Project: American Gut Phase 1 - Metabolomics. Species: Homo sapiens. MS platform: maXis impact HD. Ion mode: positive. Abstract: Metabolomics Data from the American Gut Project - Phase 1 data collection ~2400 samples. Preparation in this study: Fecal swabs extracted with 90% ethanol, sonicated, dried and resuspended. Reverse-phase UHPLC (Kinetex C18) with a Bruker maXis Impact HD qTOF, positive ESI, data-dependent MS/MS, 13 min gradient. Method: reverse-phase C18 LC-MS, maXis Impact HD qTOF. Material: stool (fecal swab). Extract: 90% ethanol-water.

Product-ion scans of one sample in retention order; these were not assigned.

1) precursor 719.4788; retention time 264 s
99.8710:6.5
127.0749:5.5
133.0821:6.1
159.1144:5.4
161.0069:4.4
177.1147:8.8
183.0706:5.2
183.1561:4.0
282.1052:6.5
310.7030:6.3
325.6962:6.3
326.1451:5.4
348.2495:35.4
370.1495:4.8
389.1763:5.4
396.2159:4.6
398.2699:4.8
401.1689:4.6
419.2252:4.4
471.8188:4.2
473.0227:4.6
517.2439:7.5
554.3066:4.2
561.2133:5.4
561.8555:5.4
599.0941:5.4
602.0333:4.2
614.4238:4.8
616.4601:5.5
635.7785:6.1
657.2921:6.1
661.2779:6.5
694.4488:9.4
701.4644:4.8
704.4591:5.4
719.4836:100.0

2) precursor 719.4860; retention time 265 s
89.0588:7.0
121.1027:4.5
155.0973:5.0
158.1492:5.0
183.1436:8.6
184.0453:4.7
188.0989:5.9
189.9900:4.8
218.9888:5.0
231.1495:5.8
235.0630:4.7
250.2257:4.5
255.1523:5.1
265.1814:5.1
277.0636:4.0
289.1471:4.4
294.1939:4.0
314.0483:4.5
331.2481:8.1
348.2491:20.2
349.1215:5.3
349.2504:5.8
357.1198:4.2
359.0634:4.0
377.1152:5.3
449.2786:4.8
476.7028:6.1
486.9696:4.2
495.3044:4.4
518.2086:4.0
529.2119:4.7
553.2219:4.0
575.9841:4.0
698.0012:5.4
704.8173:5.0
719.4804:100.0

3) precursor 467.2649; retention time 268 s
143.0693:8.0
145.0973:7.9
147.1158:11.5
155.0823:12.6
157.1021:36.0
159.1154:11.7
167.0896:8.8
169.0995:11.2
181.1026:15.2
183.1166:52.3
184.1210:15.3
185.1311:12.0
199.1491:16.5
203.1066:42.8
204.1133:10.6
207.1161:11.4
209.1332:34.8
223.1495:14.3
227.1429:18.4
229.1232:34.1
231.1378:10.5
233.1313:26.0
245.1539:100.0
246.1581:16.8
251.1421:68.0
255.1451:8.6
269.1527:57.7
270.1570:17.6
273.1459:57.5
274.1497:11.4
287.1658:19.4
297.1517:29.6
298.1504:8.6
315.1586:48.8
316.1654:10.7
333.1670:23.8

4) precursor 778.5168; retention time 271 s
87.0417:7.0
89.0567:5.1
111.0812:2.7
131.0737:2.1
133.0888:9.0
153.1289:3.0
158.8764:2.8
161.0423:2.0
171.1359:5.7
177.1102:5.5
195.9190:2.1
197.1547:10.4
215.1653:6.8
221.1426:2.6
265.1652:2.9
291.0867:2.6
303.2205:3.7
312.1830:3.2
375.1699:2.3
391.2728:2.6
391.6989:2.3
431.1944:3.0
432.9164:2.3
435.2319:2.7
447.5134:2.4
458.7995:3.3
461.1963:2.4
469.0585:3.1
534.8936:2.2
563.8926:2.6
680.0141:2.9
717.3296:3.2
744.4833:3.0
761.5062:2.3
762.5042:2.5
778.5182:100.0

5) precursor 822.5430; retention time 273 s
89.0600:15.6
133.0851:8.9
151.0947:4.7
153.1274:10.9
169.1227:4.7
170.9833:5.8
177.1113:5.4
197.1459:7.4
199.1041:5.6
200.0658:5.4
201.0079:5.1
203.0634:5.2
215.1649:12.3
241.1584:4.7
241.1819:5.2
247.0340:7.4
263.1642:4.5
270.2172:5.2
291.0345:6.1
323.1653:5.4
345.0406:6.9
349.2581:5.8
353.2173:4.7
402.1307:8.0
504.3048:6.3
505.0346:5.2
631.9155:4.7
643.3063:5.4
693.3585:6.0
711.1320:5.4
722.2181:5.8
724.0968:5.8
800.9497:5.6
805.5234:13.0
818.4893:5.8
822.5398:100.0

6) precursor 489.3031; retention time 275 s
81.0704:5.4
89.0615:8.9
95.0878:4.5
135.1204:6.0
161.0631:3.6
177.1061:4.1
181.0552:5.1
196.8542:3.5
197.1610:4.6
201.1209:3.5
222.1334:3.1
237.1613:4.4
244.2203:3.3
286.1551:3.2
303.2086:4.6
326.8261:3.7
339.2151:4.5
355.2655:3.1
361.2429:4.4
392.6999:3.9
413.8214:4.2
423.1521:3.3
438.7451:3.2
443.3307:3.5
460.2781:4.3
461.3032:3.9
464.2555:3.5
468.0954:4.3
471.2801:10.7
471.7936:4.5
472.3043:3.1
480.2876:3.3
482.0478:3.5
486.3435:3.5
487.2541:7.0
489.3037:100.0

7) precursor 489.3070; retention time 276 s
89.0583:6.2
95.0869:4.3
99.9917:5.3
109.0646:4.5
124.0838:8.4
128.0733:4.6
135.1049:5.8
139.0964:5.7
146.0541:4.1
153.1280:4.6
166.0939:5.3
207.1733:7.2
209.1481:5.8
213.1485:4.3
215.1607:5.8
218.0177:4.5
248.1303:4.3
253.1883:4.5
258.8810:5.8
258.9893:4.3
259.2055:5.2
302.1480:6.2
318.6959:5.2
325.1459:5.0
331.1718:4.3
343.0969:4.5
355.2622:8.9
363.0924:4.6
393.2417:4.5
395.2161:5.7
395.7354:5.0
429.2098:4.8
429.3180:5.0
471.2847:13.7
471.7972:7.4
489.3020:100.0

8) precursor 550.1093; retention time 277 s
87.0415:3.6
97.0702:3.6
100.1106:17.0
125.0994:4.8
133.0897:6.5
135.1177:4.3
141.8690:4.4
148.1101:3.4
155.1005:3.7
177.1089:16.3
182.1612:4.3
187.0231:3.4
191.0945:3.3
191.7722:3.5
195.1058:3.4
198.1382:4.3
221.1436:5.6
226.0862:3.9
265.1728:4.7
289.1990:3.4
299.1689:3.9
373.1051:3.5
411.2192:6.4
443.0270:3.6
451.2838:4.0
460.7667:4.0
461.2420:3.4
468.7760:4.2
519.6614:3.7
540.3058:4.4
546.2247:3.6
547.0107:4.1
547.3514:4.4
547.9892:4.0
548.3610:3.4
550.1056:100.0

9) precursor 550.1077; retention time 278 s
93.0711:10.8
95.0883:4.6
100.1136:12.3
102.0676:6.1
107.0872:4.9
124.0828:6.5
133.0848:11.2
147.0617:5.3
149.1288:4.9
168.1073:4.9
173.0667:5.3
175.0460:4.7
177.1144:10.1
186.0148:5.1
221.1442:8.5
227.1786:6.5
251.1544:5.3
265.1654:4.6
272.9441:8.3
285.0620:5.1
318.8843:8.0
319.1189:4.7
359.3058:5.7
381.4271:4.9
393.2018:4.9
410.1823:5.9
425.1450:5.5
452.0551:6.5
458.7733:5.7
492.3189:7.0
505.6685:5.9
510.4038:7.0
527.1555:4.7
527.2232:4.7
535.9966:6.3
550.1094:100.0

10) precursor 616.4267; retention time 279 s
89.0607:29.2
107.0875:10.4
133.0871:21.1
149.1325:10.0
167.1420:14.9
177.1225:8.8
182.9720:8.3
211.1694:36.6
212.1726:8.1
212.9165:7.8
221.1385:10.4
225.9301:12.4
227.9281:9.3
229.1762:9.5
243.9383:12.0
245.9378:25.4
246.9196:10.0
247.9310:20.4
248.9164:8.7
250.9091:13.0
265.9421:7.7
267.9381:8.7
269.9337:13.1
285.9489:9.6
289.9426:13.3
329.9588:11.6
331.9492:9.6
393.9759:10.2
455.9858:9.2
475.9944:8.4
477.9842:15.3
540.0095:23.4
581.3938:30.2
599.3882:14.2
600.3985:11.7
616.4249:100.0

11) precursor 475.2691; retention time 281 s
98.9769:4.4
120.0786:4.8
131.0848:6.0
139.1082:3.9
147.1156:5.1
157.0984:4.3
161.1339:4.1
177.1084:4.4
189.1212:5.5
194.9834:4.8
216.0317:3.9
229.1110:5.6
243.1656:3.9
247.0152:4.6
256.0259:4.3
262.1763:3.7
265.1017:4.8
271.1426:5.3
276.1630:5.3
289.9962:4.3
293.1372:3.6
331.1801:5.1
341.1662:26.4
342.1756:8.9
366.2568:3.6
374.9066:5.3
395.1250:3.7
406.9393:3.6
415.2410:4.9
421.1603:5.6
445.7172:4.9
457.1601:4.3
458.1274:6.6
461.3109:4.3
466.4666:5.6
475.2633:100.0

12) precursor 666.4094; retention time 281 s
83.0679:4.3
87.0454:3.6
89.0590:10.6
113.0639:3.5
115.1140:4.6
133.0861:8.1
134.0968:3.9
144.0782:4.6
155.0693:3.4
157.0132:3.7
187.1095:3.4
199.0937:3.9
221.1280:4.3
243.1545:8.2
309.1922:3.4
316.8589:3.9
318.6724:3.7
359.2340:4.9
372.2245:3.9
379.0578:3.5
404.2846:3.6
407.0630:4.0
410.9165:4.2
429.1207:4.1
516.0074:3.9
585.0872:3.5
586.7431:5.1
622.0334:7.0
641.8979:4.8
646.0749:3.5
647.2715:4.7
663.1473:3.5
663.3423:4.0
663.4621:7.0
664.7327:4.5
666.4117:100.0

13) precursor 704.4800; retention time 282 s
80.0536:2.3
89.0575:4.6
101.0990:3.9
108.0888:2.5
123.1174:2.3
124.0686:3.1
133.0852:17.0
149.1337:7.0
161.1185:3.2
167.1417:13.4
177.1107:4.6
186.1602:2.3
211.1711:20.0
212.1747:2.9
221.1363:2.8
229.1776:3.6
289.1544:2.6
316.1849:2.4
331.1902:2.4
358.0364:2.4
367.2517:3.3
414.8742:2.5
449.4774:2.5
474.8024:2.5
475.1060:2.4
503.3201:2.5
519.3510:2.4
575.4809:2.3
581.4159:2.9
583.5721:2.5
622.0544:2.7
669.4474:3.3
671.4390:2.3
687.4566:16.0
688.4696:11.3
704.4793:100.0

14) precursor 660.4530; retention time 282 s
89.0606:52.6
102.0706:6.6
133.0833:11.9
138.1360:7.4
141.0873:6.6
149.1339:11.7
155.0995:6.8
167.1452:14.0
177.0905:6.6
177.1126:17.2
178.1139:6.8
183.1378:12.1
198.1409:6.6
200.0450:7.0
207.1106:8.4
211.1664:27.7
221.1362:9.0
229.1703:7.8
254.1460:8.0
259.2390:6.6
285.8504:7.6
289.1790:7.0
300.1917:6.6
322.1968:7.6
329.7195:8.0
342.7420:6.6
361.2645:8.6
397.2339:7.0
397.6563:7.0
425.7199:9.2
441.2771:7.2
503.2788:6.8
572.2725:9.0
625.4297:12.7
643.4265:25.7
660.4511:100.0

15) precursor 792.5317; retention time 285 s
89.0612:27.5
90.0621:5.9
119.0875:5.3
133.0871:20.2
149.1381:20.8
167.1414:18.4
185.1549:6.1
188.9644:5.3
195.1239:5.1
200.1072:6.5
211.1715:49.4
229.1835:15.0
257.1602:6.9
257.8185:6.1
273.2132:10.5
280.1469:5.3
319.0894:8.7
352.2373:5.1
353.2152:5.3
393.2738:5.3
450.3110:5.1
452.6623:8.3
545.0453:6.3
547.1906:5.3
556.1622:5.3
564.5879:6.3
565.3939:6.5
574.2786:6.1
603.2948:8.3
668.2339:5.7
738.0793:6.7
754.0582:7.5
774.0821:8.5
775.5044:17.2
785.1969:6.7
792.5274:100.0

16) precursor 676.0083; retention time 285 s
100.1106:11.8
113.9628:3.0
122.0666:4.1
168.1051:3.9
211.1491:5.1
216.9613:3.2
257.0980:3.1
262.1250:3.9
265.1101:3.2
303.0613:5.5
306.1676:4.6
353.2159:3.9
368.7416:5.2
372.8235:7.6
376.9612:3.2
403.1784:3.0
439.2390:3.0
446.9439:3.4
451.7021:4.0
462.0849:3.4
463.1578:3.2
466.2166:3.2
468.1613:4.4
540.2596:3.4
546.8876:3.1
551.3345:3.5
564.1993:4.1
568.3547:3.1
602.4858:3.9
612.0917:3.7
650.7165:4.4
654.0522:3.0
654.9927:3.5
672.3707:3.1
674.4262:4.6
676.0042:100.0

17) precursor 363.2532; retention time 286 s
105.0680:4.8
109.1004:5.3
133.1014:8.8
139.1116:6.3
145.1027:9.4
147.1153:10.4
171.1183:13.6
173.1337:8.6
187.1510:12.2
189.1690:6.1
199.1483:10.1
213.1630:11.3
215.1796:11.8
227.1807:8.3
239.1829:6.3
249.1484:4.8
253.1930:16.0
255.2092:18.0
256.2157:4.9
269.1881:5.1
281.2266:57.5
282.2299:11.6
297.2213:23.6
298.2271:10.4
299.2366:88.2
300.2364:8.7
301.2414:6.3
315.2300:8.4
317.2489:10.4
327.2309:30.5
328.2297:13.1
343.2272:23.8
344.2298:8.6
345.2405:100.0
346.2430:27.5
363.2566:63.0

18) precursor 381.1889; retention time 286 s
93.0723:4.1
121.1027:12.6
131.0856:8.0
133.0877:5.7
141.0880:7.7
170.1064:7.2
173.1298:8.7
174.1036:8.7
185.0205:5.9
194.0643:9.0
202.0421:5.7
241.1461:4.9
243.2071:4.9
243.2363:4.4
245.1924:4.4
253.1231:5.4
253.2095:8.5
261.1168:11.3
261.1448:21.3
263.1222:6.7
270.0348:9.0
295.1106:4.6
298.2339:7.5
306.2969:8.2
322.1792:4.9
323.0926:6.7
327.1749:5.9
341.1201:4.6
344.2260:11.1
346.2515:10.5
354.0342:8.2
374.8117:6.2
379.1721:5.1
379.2531:9.3
381.1938:100.0

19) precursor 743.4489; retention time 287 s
297.2266:2.0
316.2376:2.2
344.2282:3.6
345.2394:3.1
361.2381:5.9
362.2349:3.8
363.2520:13.7
364.2633:2.7
381.2263:2.1
381.2620:2.3
383.2208:100.0
384.2223:21.8
385.2359:11.9
386.2297:5.0
396.7508:2.1
401.2295:36.0
402.2299:7.3
487.2096:2.1
743.4454:20.9

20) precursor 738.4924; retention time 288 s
153.0588:4.1
173.1330:3.9
253.2087:4.1
265.1652:4.1
269.1990:10.6
270.1925:3.9
277.1415:3.9
297.1790:5.9
297.2196:19.6
315.2318:30.6
316.2348:6.1
325.2145:6.3
343.2262:45.2
344.2296:6.8
345.2377:4.1
361.2385:100.0
362.2421:32.0
362.2891:4.4
363.2521:17.9
378.2631:18.0
382.2645:3.9
383.2209:68.8
388.2644:4.3
398.6680:4.7
401.2241:8.3
402.2342:4.0
427.1086:5.5
433.3577:4.3
560.3138:4.3
560.8358:6.5
619.2830:4.8
686.8210:4.1
715.7470:4.4
722.4060:4.8
735.3719:4.4
736.9155:5.5

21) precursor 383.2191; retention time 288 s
107.0829:9.6
111.1171:7.1
120.9035:14.5
121.0989:6.3
126.1292:7.4
129.1006:7.4
135.1180:6.6
197.0153:6.3
203.1440:7.9
205.0914:8.2
237.1555:8.5
249.1511:5.7
259.1220:7.6
260.1206:6.6
270.1013:5.7
277.0063:6.8
277.1106:7.1
293.1102:7.9
302.2275:7.6
306.1222:7.9
321.1652:8.7
324.1483:6.6
324.2016:5.7
334.1299:8.2
343.1761:6.0
361.0249:6.0
362.0577:7.4
364.3118:6.0
365.1140:6.0
365.3214:8.5
370.9412:5.7
379.1288:7.9
381.1948:49.7
381.2325:15.8
381.3427:7.4
383.2192:100.0

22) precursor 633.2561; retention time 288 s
87.0444:7.2
89.0611:14.6
133.0870:25.5
160.0418:9.7
166.0871:6.5
185.1125:7.2
187.0984:7.2
196.1183:9.5
234.7864:7.2
244.1424:6.2
255.1078:10.7
255.1721:7.2
258.1134:6.2
272.1604:7.9
273.1268:6.9
285.2157:6.5
286.1094:8.8
294.0867:6.5
296.1133:6.5
299.1377:55.1
300.1449:20.4
301.0972:8.1
301.1253:6.2
411.1545:7.2
427.1554:9.5
429.1679:8.3
431.0657:9.7
532.5994:10.9
548.5946:7.2
552.5909:9.7
602.2546:6.5
607.5154:7.2
628.5970:8.6
630.2744:8.8
630.4359:6.7
633.2565:100.0

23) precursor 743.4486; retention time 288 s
122.0929:6.5
210.1147:6.3
222.0232:5.3
297.2068:6.9
299.2400:6.3
315.2359:5.5
319.9745:6.1
321.1160:6.9
331.1159:4.9
343.2287:7.9
361.2390:8.7
362.2354:8.1
363.2387:8.9
383.2185:100.0
384.1763:5.1
384.2266:26.1
385.1398:4.9
385.2271:12.8
399.2644:6.7
401.2346:21.1
402.2337:17.8
405.2034:9.1
435.1487:5.9
436.2051:5.3
493.2656:5.1
538.1798:5.9
562.0062:6.7
613.3315:5.1
615.7379:7.3
618.6494:6.3
621.3004:8.1
622.0386:5.1
624.9866:5.9
717.4004:8.5
741.3702:5.9
741.4813:6.3

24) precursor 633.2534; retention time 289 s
133.0900:13.9
144.0721:12.5
160.0846:11.2
176.0638:9.9
177.1117:11.9
195.9502:8.9
212.0075:9.2
225.1137:17.8
230.0930:10.6
241.1303:9.2
256.1195:11.2
263.0513:10.9
272.1133:9.6
275.1132:9.2
278.0034:12.2
279.1933:9.6
292.0677:9.2
299.1410:52.1
301.1550:28.1
322.1214:9.2
326.1207:8.9
327.1287:14.9
363.1196:10.9
368.2185:13.9
372.8266:9.2
399.1803:15.8
428.1555:16.5
429.1616:12.2
430.1387:10.2
431.1933:9.6
456.1569:8.9
503.1923:8.9
540.7877:10.9
585.3209:9.6
631.3608:10.9
633.2551:100.0

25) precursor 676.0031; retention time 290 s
86.1007:11.7
89.0601:3.7
93.0722:3.4
115.0867:3.3
166.0965:3.7
173.1149:4.8
190.0600:3.4
195.0212:3.7
214.0013:4.8
218.0183:3.4
221.1373:6.9
229.1370:4.5
251.1447:5.4
274.1628:5.2
286.0657:3.3
289.1731:4.7
291.1587:3.8
366.9940:3.3
372.8255:7.1
377.9363:5.4
379.0223:3.3
396.0124:4.5
398.8326:9.2
428.1344:4.2
442.1142:3.7
465.2988:3.4
488.0834:3.4
510.2654:4.8
526.9492:5.4
539.5396:3.4
542.9497:3.8
554.1823:3.4
599.2936:4.9
605.9230:3.7
673.3071:3.3
676.0013:100.0

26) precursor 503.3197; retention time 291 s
97.0251:4.3
97.0673:7.1
99.9890:5.4
118.0871:5.0
133.0889:3.7
160.0392:11.3
171.0223:4.5
192.1435:4.5
201.1642:4.3
208.1768:5.0
213.0201:6.5
221.1358:5.6
229.0338:4.8
244.0182:5.8
250.1772:7.1
263.1682:6.9
293.2539:4.1
309.0992:4.5
340.1589:5.8
349.2047:6.3
362.9901:8.4
371.1795:4.5
374.1064:4.8
377.1357:4.3
379.8206:4.3
394.7228:6.1
404.2270:4.1
406.2531:5.0
407.1440:7.1
411.1977:6.1
442.3204:3.9
458.1748:7.6
459.2927:3.9
476.1642:5.2
501.3214:10.2
503.3181:100.0

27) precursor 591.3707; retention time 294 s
89.0537:1.9
106.0625:1.5
125.0939:3.1
127.1098:1.6
133.0848:1.6
138.0587:1.4
173.1308:1.9
180.1047:11.6
198.0909:1.7
199.0911:1.4
215.0318:2.1
225.1423:2.1
245.2074:1.8
269.1520:1.8
274.1376:1.8
284.1392:1.8
303.1673:5.4
304.1654:1.9
330.2384:1.7
344.1736:2.0
348.2526:6.8
382.0439:2.7
415.0510:2.4
427.1846:2.4
432.2089:1.6
439.1401:1.6
439.2316:1.7
449.4807:2.1
467.2368:1.7
471.1328:1.7
490.3423:7.2
517.0757:1.6
542.6105:2.1
577.3075:1.5
588.4217:2.4
591.3717:100.0

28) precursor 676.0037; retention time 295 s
80.0560:2.4
83.0474:2.0
86.0964:4.3
100.1147:6.3
107.0658:1.8
121.1008:1.6
124.0820:1.6
133.0868:3.1
163.1499:5.5
177.1113:2.4
178.1126:1.9
181.1589:2.6
199.1291:3.1
225.1854:9.8
243.1939:3.6
256.9798:2.1
258.1715:1.8
265.1743:1.8
331.2498:2.3
333.2806:2.7
369.2210:1.6
372.8204:3.9
398.8399:4.3
405.0215:1.8
415.2610:2.2
441.2705:1.6
463.3306:1.7
582.2424:1.8
596.6797:1.8
616.3821:1.6
639.4323:4.1
657.4386:7.4
658.3813:2.8
658.4276:1.7
674.4674:44.9
676.0045:100.0

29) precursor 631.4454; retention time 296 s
87.0479:20.5
89.0626:25.4
90.0622:22.1
111.0771:51.7
127.1170:32.0
133.0836:74.6
135.1147:20.5
163.1434:29.5
181.1662:20.5
181.9976:28.7
199.1130:27.1
199.1683:36.9
217.1399:22.9
225.1904:76.2
226.1922:21.3
242.9704:22.9
243.1915:32.8
261.1300:20.5
271.1695:27.1
299.0164:21.3
299.1415:22.9
343.6975:38.5
359.2142:24.6
387.2584:20.5
404.1385:36.1
451.4253:34.4
478.0001:24.6
517.2819:25.4
584.0791:21.3
595.4099:33.6
596.4028:43.4
613.4168:68.8
614.3909:32.0
614.5428:20.5
620.9251:24.6
631.4462:100.0

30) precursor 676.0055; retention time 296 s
86.0956:3.6
89.0613:4.6
100.1134:4.3
133.0871:0.9
155.1004:1.0
163.1444:0.9
177.1133:3.7
181.0109:0.9
181.1585:2.6
185.1523:1.0
199.1549:1.7
221.1299:1.0
225.1869:6.0
226.2012:1.7
227.1861:0.9
234.0722:1.1
243.2003:2.3
303.0264:1.3
350.1978:1.1
359.9619:2.2
372.8226:3.2
373.8199:1.2
398.8342:3.3
402.1877:1.0
524.6136:1.3
573.0057:1.0
607.1210:1.0
639.4265:2.4
640.4337:1.1
647.6823:0.9
657.4475:2.7
670.8073:1.1
673.6133:1.1
674.4047:1.8
674.4680:30.6
676.0070:100.0

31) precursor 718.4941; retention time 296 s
89.0634:11.3
102.0683:4.5
107.0839:4.9
123.1129:5.3
125.0944:9.5
133.0900:12.8
134.0878:4.4
157.0808:4.1
163.1510:4.7
177.1161:10.0
181.1559:5.9
190.9915:4.2
199.0983:7.2
211.1089:4.1
225.1844:28.6
226.1835:6.6
242.9267:5.0
243.1626:11.0
244.0099:5.5
246.8768:3.9
287.2178:9.2
305.8129:5.0
333.2519:7.0
376.2817:4.2
439.1021:6.4
469.2201:4.5
496.0221:4.9
525.0254:4.4
584.5168:4.5
595.4240:5.2
599.8173:4.7
688.5364:4.5
696.5260:4.2
701.4651:10.6
715.3224:4.2
718.4906:100.0

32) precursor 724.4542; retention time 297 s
89.0592:8.2
101.0006:3.7
102.0677:3.5
125.0974:3.9
135.1179:3.3
146.0953:3.5
159.0205:6.3
164.1521:3.1
211.1440:3.9
260.9699:3.1
279.9070:3.9
301.0380:4.0
305.8564:3.6
327.1439:3.5
342.0083:3.7
351.1916:2.8
379.2462:3.2
381.2051:4.3
392.2826:2.9
448.1420:2.8
479.0255:4.0
521.1251:2.9
532.1118:2.9
543.6499:2.8
574.2893:3.6
586.2555:3.2
611.4703:3.5
649.3021:5.0
685.3394:2.8
698.6137:6.4
719.7979:2.9
719.9899:2.8
721.5015:2.8
722.5062:3.1
722.5560:2.8
724.4547:100.0

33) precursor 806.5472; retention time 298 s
89.0614:14.0
90.0631:7.1
121.1020:3.1
129.0607:3.8
133.0851:14.9
134.0898:3.7
143.1033:3.7
163.1456:3.5
175.0859:4.6
176.9752:5.1
181.1611:4.1
190.1157:4.3
225.1857:13.9
242.9277:4.0
243.1991:7.1
244.1992:3.1
275.0984:3.7
285.8011:3.6
288.2209:4.2
312.2905:3.6
314.8659:4.6
331.2279:3.8
368.0955:3.5
387.9689:3.1
417.0034:6.0
457.3659:3.4
483.3439:3.8
507.8952:4.5
547.3382:3.7
623.8076:3.4
708.6262:3.2
765.0095:4.5
771.4860:4.8
771.5245:6.2
789.5251:10.5
806.5457:100.0

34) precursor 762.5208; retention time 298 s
89.0594:13.1
133.0796:20.5
140.0663:8.3
163.1456:7.6
164.1545:13.1
177.1052:8.3
181.1594:21.1
203.1867:8.0
225.1857:39.5
226.1905:10.4
240.1218:7.3
243.1999:13.1
255.1151:9.8
258.1516:10.1
286.0234:9.8
288.2359:11.6
290.2167:8.0
313.1403:8.6
320.1072:9.2
331.2477:12.2
349.1428:11.6
372.0903:7.6
402.9038:8.6
421.2444:11.3
476.1738:11.3
495.3112:7.6
539.2084:8.3
602.2410:11.0
622.0301:9.2
667.5106:10.1
672.0119:8.0
673.0030:9.2
727.4944:11.6
745.5031:14.4
760.3232:11.6
762.5147:100.0

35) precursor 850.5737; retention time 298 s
87.0284:15.3
121.1034:9.7
127.0696:16.2
133.0876:56.5
177.1124:25.9
178.1378:13.9
213.1305:11.6
220.0213:12.0
225.1826:18.5
226.1872:10.2
243.1899:35.6
252.0463:12.0
271.2054:10.7
280.9062:12.0
284.1240:17.1
366.2298:17.6
394.1636:11.1
404.1471:16.2
440.2126:10.2
485.0123:12.0
504.8728:10.2
543.2285:13.4
595.3000:10.7
600.1716:10.2
618.3531:11.6
678.6324:14.4
678.8073:18.1
712.1354:15.3
713.7360:11.6
756.6899:11.6
767.0393:12.5
769.2115:10.7
806.8832:10.2
813.0818:12.5
843.5551:17.1
850.5772:100.0

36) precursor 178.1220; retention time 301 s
91.0518:11.0
119.0455:11.3
136.9339:5.8
155.9704:5.5
162.0946:10.3
166.0679:6.5
178.1207:100.0

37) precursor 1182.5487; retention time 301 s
184.1358:9.2
199.0993:8.1
259.1860:7.4
277.1926:6.3
289.2412:7.4
296.2125:5.1
322.0218:4.1
330.2325:6.2
348.2537:45.2
362.0240:4.1
373.1285:6.2
382.0264:7.5
401.1073:4.6
407.2055:4.6
437.0730:4.6
481.1040:4.1
490.3509:15.4
491.3515:6.0
523.2954:4.3
567.1214:4.3
691.1997:5.7
719.2955:5.1
814.9687:5.5
821.2427:4.1
829.1901:6.5
867.2911:4.8
923.1351:4.1
974.1297:4.3
1024.9755:4.8
1098.8442:4.6
1099.3785:6.2
1102.8010:4.3
1180.3027:4.1
1180.4364:4.5
1180.5487:100.0
1182.5428:98.3

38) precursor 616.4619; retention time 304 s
133.0911:46.9
182.9700:49.7
225.9316:75.2
227.9256:100.0
230.9293:39.3
243.9424:52.4
244.9241:36.5
245.9388:96.5
246.9199:72.4
247.9355:48.3
248.9161:51.7
263.9445:36.5
267.9427:73.8
269.9360:97.9
270.0001:33.1
274.9297:61.4
285.9537:52.4
289.9453:69.7
290.9275:78.6
309.9519:95.2
311.9413:42.1
321.1517:38.6
329.9601:53.8
331.9488:40.7
349.9672:49.7
351.9666:38.6
371.9682:37.2
373.9643:72.4
393.9675:88.3
413.9747:38.6
475.9966:72.4
540.0045:80.7
558.0206:73.8
599.4365:75.2
613.3737:70.4
616.4670:67.6

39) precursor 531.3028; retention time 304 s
85.0295:14.5
87.0450:7.5
89.0610:8.4
95.0476:6.9
119.0880:9.6
123.1207:9.3
129.0492:8.1
132.1028:6.6
140.0829:8.7
155.0979:7.5
175.0986:9.3
187.1097:17.5
188.1033:11.4
197.1362:12.0
202.9755:9.9
231.0602:9.3
247.1705:7.5
271.1950:6.9
309.2115:7.8
310.2064:12.3
311.8438:10.8
329.1947:10.5
343.1473:11.4
357.0741:8.4
361.1754:8.4
373.1870:7.2
398.2526:9.9
429.2775:8.4
431.2772:9.3
482.2845:6.9
488.3312:7.5
502.1809:10.8
515.3334:6.9
528.3831:9.6
529.4016:11.1
531.3069:100.0

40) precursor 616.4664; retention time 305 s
89.0615:45.2
117.0921:63.9
118.0959:30.4
164.9565:36.1
210.9152:39.1
212.9150:65.7
227.9266:73.9
229.9220:35.6
232.9227:37.8
233.1727:48.7
243.9412:90.9
245.9394:90.0
246.9220:61.3
247.9337:39.6
254.9269:73.0
265.9481:31.7
267.9421:37.0
268.9268:38.3
269.9378:62.6
289.9441:46.9
321.1520:30.9
329.9583:30.0
331.9560:67.8
333.9494:33.9
351.9660:33.9
371.9751:32.2
393.9685:76.1
413.9794:68.7
415.9808:37.0
475.9857:46.5
477.9943:37.8
540.0162:67.8
558.0065:30.4
599.4343:46.5
614.3807:68.7
616.4687:100.0
